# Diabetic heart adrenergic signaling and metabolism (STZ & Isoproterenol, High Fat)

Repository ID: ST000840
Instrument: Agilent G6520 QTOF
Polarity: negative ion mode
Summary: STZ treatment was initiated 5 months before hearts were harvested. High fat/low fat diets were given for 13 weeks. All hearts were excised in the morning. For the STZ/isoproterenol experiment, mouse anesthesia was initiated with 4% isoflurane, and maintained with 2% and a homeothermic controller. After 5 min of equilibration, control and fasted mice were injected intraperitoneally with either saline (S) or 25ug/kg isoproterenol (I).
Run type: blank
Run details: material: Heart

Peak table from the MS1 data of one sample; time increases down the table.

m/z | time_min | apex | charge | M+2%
480.873 | 9.36 | 1.7e3 | - | -
742.611 | 9.36 | 1.7e3 | - | -
928.455 | 9.36 | 1.6e3 | - | -
894.514 | 9.36 | 1.6e3 | - | -
910.460 | 9.36 | 1.5e3 | - | -
868.543 | 9.38 | 2.5e3 | - | -
316.873 | 9.38 | 2.3e3 | - | -
180.917 | 9.38 | 2.2e3 | - | -
810.529 | 9.38 | 2.1e3 | - | -
542.826 | 9.38 | 1.9e3 | - | -
448.869 | 9.38 | 1.8e3 | - | -
207.057 | 9.38 | 1.6e3 | - | -
802.543 | 9.38 | 1.6e3 | - | -
574.721 | 9.38 | 1.5e3 | - | -
806.540 | 9.38 | 1.5e3 | - | -
850.498 | 9.38 | 1.4e3 | - | -
460.826 | 9.40 | 2.5e3 | - | -
368.863 | 9.40 | 2.4e3 | - | -
776.471 | 9.40 | 2.2e3 | - | -
438.837 | 9.40 | 2.0e3 | - | -
790.570 | 9.40 | 2.0e3 | - | -
252.952 | 9.40 | 1.8e3 | - | -
816.508 | 9.40 | 1.7e3 | - | -
494.795 | 9.40 | 1.7e3 | - | -
698.577 | 9.40 | 1.6e3 | - | -
226.913 | 9.41 | 3.3e3 | - | -
600.608 | 9.41 | 2.5e3 | - | -
528.703 | 9.41 | 2.3e3 | - | -
642.633 | 9.41 | 2.1e3 | - | -
718.667 | 9.41 | 1.8e3 | - | -
554.738 | 9.41 | 1.8e3 | - | -
426.823 | 9.41 | 1.8e3 | - | -
400.861 | 9.41 | 1.8e3 | - | -
938.415 | 9.41 | 1.5e3 | - | -
748.586 | 9.41 | 1.5e3 | - | -
464.742 | 9.41 | 1.5e3 | - | -
428.813 | 9.41 | 1.5e3 | - | -
702.587 | 9.43 | 2.2e3 | - | -
744.561 | 9.43 | 2.0e3 | - | -
876.496 | 9.43 | 1.9e3 | - | -
